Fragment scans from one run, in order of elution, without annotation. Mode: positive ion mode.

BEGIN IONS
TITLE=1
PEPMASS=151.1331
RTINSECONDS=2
90.9812 9
99.9627 8
105.9761 14
106.0622 8
107.0750 9
110.9732 8
111.0131 7
112.8956 13
116.9405 10
120.0842 9
120.9449 5
121.0850 6
132.0032 11
133.0088 7
134.0963 42
135.1042 100
136.1051 25
148.1184 10
151.1306 36
END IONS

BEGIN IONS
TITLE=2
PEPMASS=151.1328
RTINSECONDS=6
120.0801 7
134.0965 34
135.1040 100
136.1076 8
151.1305 19
END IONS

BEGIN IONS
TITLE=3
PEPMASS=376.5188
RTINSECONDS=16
131.0307 18
140.0672 100
141.0735 25
149.0086 12
157.0984 11
168.9607 11
180.0831 13
189.0891 11
194.9353 15
198.9430 13
203.0425 14
228.9964 11
229.0898 11
240.0221 11
243.0252 12
244.1217 11
257.1072 12
259.0991 20
265.0918 15
266.0813 12
267.0168 12
279.0452 18
282.0519 13
284.0475 12
285.0009 11
287.0251 13
297.0253 14
326.0211 13
END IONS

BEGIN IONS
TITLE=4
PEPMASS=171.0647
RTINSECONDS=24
100.9339 7
106.0640 7
109.0381 8
110.9765 9
116.9273 6
117.9345 7
123.0218 10
123.0704 9
126.0198 8
128.0183 9
130.0143 8
130.9372 7
132.0067 8
134.0569 8
143.0231 7
143.1159 7
150.0183 9
151.9943 8
152.0705 8
154.9975 7
155.0421 7
156.0896 10
156.9885 7
168.0048 6
168.9890 8
169.0304 8
169.0913 7
171.0631 100
END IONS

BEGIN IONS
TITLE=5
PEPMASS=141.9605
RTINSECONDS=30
99.0355 27
109.0755 34
112.0227 65
113.0295 100
113.0710 26
124.9653 32
126.0355 36
132.0395 39
END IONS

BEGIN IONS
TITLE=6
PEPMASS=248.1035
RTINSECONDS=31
93.0427 18
106.0722 20
110.0716 100
110.9521 17
118.9416 22
121.0410 18
124.0836 22
129.0200 22
138.0709 28
139.0502 25
153.0684 18
160.0717 19
163.0682 22
168.0615 24
169.0449 20
175.1032 25
178.1315 30
183.0569 20
191.0121 19
193.0198 20
203.1331 22
212.9786 17
219.1215 18
223.1451 23
224.0421 18
229.0530 21
233.1376 19
246.1311 24
END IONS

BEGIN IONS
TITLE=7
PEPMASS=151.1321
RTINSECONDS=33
93.0312 6
106.0637 6
107.0686 4
108.0759 6
110.9768 5
115.0540 5
118.0685 5
120.0771 6
122.0920 5
128.9838 7
129.8600 4
131.0556 8
132.0019 10
133.0935 5
134.0962 51
134.9389 5
135.1039 100
136.1064 31
138.0943 6
146.0280 5
151.1306 15
END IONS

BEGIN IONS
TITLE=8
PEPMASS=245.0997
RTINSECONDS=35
110.0963 6
120.0828 10
125.0708 22
127.0477 8
131.0033 13
131.0511 7
136.0625 6
139.0502 13
149.0619 6
149.0910 6
152.0090 7
154.0697 6
159.0298 6
166.0866 6
167.0919 6
169.0938 12
181.0974 100
182.9116 6
183.1027 7
185.9955 8
199.0186 6
215.0486 8
225.0112 6
225.1008 6
227.0788 8
230.0635 6
235.0712 7
245.0965 40
END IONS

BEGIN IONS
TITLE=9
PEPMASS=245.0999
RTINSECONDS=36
120.0808 13
125.0692 24
126.0802 8
126.9487 5
127.0485 12
128.0499 8
139.0221 6
142.9994 7
153.0661 7
153.1055 6
154.0822 6
155.0769 5
160.0883 6
166.0912 6
177.9502 7
181.0973 100
182.1004 11
184.0034 6
185.1173 6
188.0641 7
192.1361 7
201.0763 6
210.1535 7
217.8596 6
220.0240 6
227.0892 7
236.0824 6
245.0981 31
END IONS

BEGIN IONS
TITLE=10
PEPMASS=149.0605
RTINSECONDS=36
106.0395 4
106.0641 6
107.0728 11
119.0806 6
120.0793 12
121.0883 6
122.0921 5
126.9981 5
132.0020 4
132.0800 5
134.0954 26
135.1050 100
136.1049 13
138.0034 5
147.0303 4
END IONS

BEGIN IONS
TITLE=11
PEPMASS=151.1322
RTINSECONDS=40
106.0673 5
107.0460 4
115.9631 6
120.0807 5
128.9613 6
129.0245 5
132.0028 4
134.0619 4
134.0959 32
134.9413 4
134.9939 6
135.1043 100
136.1050 23
137.1115 4
151.1313 15
END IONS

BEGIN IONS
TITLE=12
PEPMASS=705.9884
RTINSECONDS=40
191.0727 8
211.1442 11
265.9802 12
267.9182 11
330.0110 10
339.9803 9
391.4694 10
422.0245 11
432.9532 9
447.9175 13
454.4698 11
455.3017 12
513.4420 15
527.4709 12
535.0902 9
540.0112 15
560.0594 10
560.5682 13
599.9304 10
602.0164 23
603.0497 10
610.9729 10
622.0083 10
622.1955 12
644.0028 100
645.0163 19
647.0261 13
705.9819 29
END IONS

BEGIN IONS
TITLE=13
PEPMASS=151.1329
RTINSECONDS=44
103.0543 5
107.0496 5
112.9546 4
116.9273 7
116.9703 5
118.0750 6
121.0387 4
124.0813 5
132.0016 9
134.0957 34
135.1045 100
136.1069 10
148.1171 4
149.1031 4
151.1316 24
END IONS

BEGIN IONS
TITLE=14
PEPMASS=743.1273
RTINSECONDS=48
105.0706 11
122.0961 18
558.0106 4
622.0280 100
623.0311 16
END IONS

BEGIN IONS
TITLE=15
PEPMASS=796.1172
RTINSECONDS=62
118.0645 12
119.0675 7
130.0671 8
131.0010 6
131.0658 6
157.0755 40
158.0576 27
171.0619 26
172.0674 7
175.0859 100
176.0865 29
259.0092 6
374.9056 8
375.2371 6
384.7571 9
442.2911 6
503.3456 7
539.9994 6
548.4399 7
622.0300 44
623.0333 14
644.0126 6
644.1033 9
645.0114 6
659.9583 6
705.9821 14
709.9466 9
723.9650 6
END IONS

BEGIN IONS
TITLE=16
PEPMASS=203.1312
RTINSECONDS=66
107.9519 8
113.0096 7
115.0556 8
118.0640 28
127.0496 9
128.1016 7
128.9467 7
132.0769 18
135.9488 9
141.9399 7
141.9588 15
142.0653 19
143.0783 16
143.9911 9
144.0835 13
145.0581 7
146.0596 61
146.9555 7
153.9537 7
159.0906 10
160.0756 9
160.9581 20
169.9788 7
170.0545 7
174.1293 8
188.0709 100
191.0177 9
201.1218 13
END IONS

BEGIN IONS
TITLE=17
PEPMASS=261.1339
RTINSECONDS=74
130.9987 13
132.9764 9
139.9763 14
147.0013 8
161.0692 13
171.1150 12
172.1182 10
174.9917 11
176.9850 7
183.1027 13
195.9478 8
207.9377 13
221.0376 17
222.8992 9
226.1082 11
231.0638 13
236.9546 11
238.9469 10
241.0342 8
241.1114 11
243.0808 15
261.1315 100
END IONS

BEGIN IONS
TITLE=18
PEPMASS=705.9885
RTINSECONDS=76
229.9097 11
245.0116 11
259.1053 11
296.9051 13
314.2175 13
352.0632 10
365.9923 12
370.9663 14
375.0251 13
402.0414 9
427.5083 17
450.1314 10
464.9795 11
467.4718 10
483.0251 14
495.8104 9
506.1446 12
514.9312 10
516.8160 13
536.3385 10
542.0132 11
544.5042 12
562.0157 10
602.0262 14
644.0046 100
644.6540 11
669.9913 10
686.0088 12
END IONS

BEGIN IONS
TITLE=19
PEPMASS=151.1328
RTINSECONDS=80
103.0058 12
106.0005 9
108.0718 7
109.0069 10
110.9709 8
111.0527 7
117.0393 10
120.0783 14
123.1233 9
130.9623 5
132.0052 17
133.9928 6
134.0988 49
134.1656 6
135.1032 100
136.1061 25
138.0873 11
140.9008 6
149.0084 9
151.1318 34
END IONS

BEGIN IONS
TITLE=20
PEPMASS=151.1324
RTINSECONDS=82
107.0542 6
107.0728 6
110.0588 7
117.0688 7
118.0707 6
120.0815 9
121.0672 4
121.0848 5
129.9871 5
132.0054 6
134.0976 47
135.1040 100
136.1083 23
137.8372 5
148.1085 5
151.1299 21
END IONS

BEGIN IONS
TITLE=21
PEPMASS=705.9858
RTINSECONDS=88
197.0274 11
300.0682 12
340.9937 11
361.9487 10
365.1361 10
373.9505 10
392.9394 10
393.9737 10
426.7186 10
455.9898 9
505.2628 10
525.2791 9
530.0151 11
558.0359 11
559.9086 11
574.5592 10
574.9791 9
575.9769 12
579.9720 9
581.9938 12
602.0261 21
602.8536 9
616.2574 9
644.0084 100
645.0170 26
646.0162 12
657.3992 8
705.9758 31
END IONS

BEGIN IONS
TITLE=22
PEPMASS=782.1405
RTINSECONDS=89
117.0544 4
144.0807 100
145.0828 30
161.1077 49
162.1104 11
368.0245 4
476.0695 4
570.0079 5
622.0281 27
END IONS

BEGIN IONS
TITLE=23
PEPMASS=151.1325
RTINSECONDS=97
104.0101 15
106.0661 13
109.0319 13
110.0066 14
110.9764 17
111.9816 10
115.0519 12
118.0642 16
120.0759 14
122.0942 17
129.9757 13
130.9965 15
132.0023 56
132.0899 14
133.0052 11
134.0066 18
134.0979 79
135.1038 100
136.1061 30
138.0499 16
148.1133 11
149.0570 10
151.1303 78
END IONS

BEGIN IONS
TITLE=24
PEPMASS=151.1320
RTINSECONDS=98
92.9027 10
94.0591 11
110.9710 11
116.0681 9
117.0651 16
119.0133 13
120.0811 23
122.0942 7
128.0228 14
128.9861 15
132.0038 33
132.0807 12
133.0086 10
134.0969 29
134.9552 17
134.9991 8
135.1049 100
136.1043 6
149.0473 12
151.1282 32
END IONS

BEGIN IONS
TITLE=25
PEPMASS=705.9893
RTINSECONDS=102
177.1068 10
315.0010 12
348.9853 7
395.2901 11
398.8592 8
408.9542 8
416.8886 9
417.2503 14
420.0641 11
421.9302 7
477.4859 11
500.7858 10
509.0678 12
511.4279 9
516.5670 10
533.0249 9
538.0080 9
581.9913 8
602.0201 11
603.0396 7
621.4309 10
622.0134 15
622.8556 9
644.0102 100
645.0127 23
665.9533 8
685.9875 6
694.9613 8
END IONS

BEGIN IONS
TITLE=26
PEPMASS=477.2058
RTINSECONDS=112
179.1221 6
191.0561 7
197.1336 5
200.0278 6
210.0322 5
219.1101 8
235.0733 10
236.0731 5
237.0618 6
245.9626 6
249.0937 9
263.0638 11
271.0544 7
271.0938 11
279.0682 5
280.0999 6
281.0768 7
282.0825 6
283.1049 100
284.1082 16
286.0801 7
289.1051 13
299.0906 33
300.0936 8
317.0962 7
335.0991 6
358.1272 5
462.5579 5
END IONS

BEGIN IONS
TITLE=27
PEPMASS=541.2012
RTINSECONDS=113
281.1023 4
283.1045 100
284.1072 8
299.0687 16
317.0793 19
335.0893 19
336.1135 5
345.0755 28
346.0808 8
363.0859 17
364.0934 7
END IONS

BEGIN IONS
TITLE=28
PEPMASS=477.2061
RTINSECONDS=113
151.0170 4
168.0461 6
179.9602 5
216.0586 7
219.1063 7
225.9796 6
236.0793 4
253.0843 10
271.0971 7
272.1014 5
280.0876 11
281.0754 17
282.0890 4
283.1035 100
284.1083 17
285.0678 5
299.0913 16
300.0955 8
301.1380 6
306.1769 4
317.0998 16
321.1080 4
346.1564 6
407.1052 4
447.0544 6
455.0597 5
467.2200 4
477.2001 9
END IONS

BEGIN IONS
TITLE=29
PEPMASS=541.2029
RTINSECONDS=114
283.1044 100
284.1073 15
299.0694 19
317.0782 22
318.0824 4
335.0895 11
345.0751 21
363.0850 22
364.0865 11
END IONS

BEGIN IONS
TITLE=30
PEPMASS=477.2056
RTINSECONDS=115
136.0788 6
219.1088 7
235.0739 4
237.1181 4
253.0862 9
271.0957 11
280.1000 7
281.0846 7
283.1050 100
284.1086 22
289.1021 5
299.0926 18
317.1016 13
318.0781 6
318.1029 5
477.1986 6
END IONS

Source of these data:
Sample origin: Veillonella sp. 6127
Mass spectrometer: maXis
Material: biofilm extract
Data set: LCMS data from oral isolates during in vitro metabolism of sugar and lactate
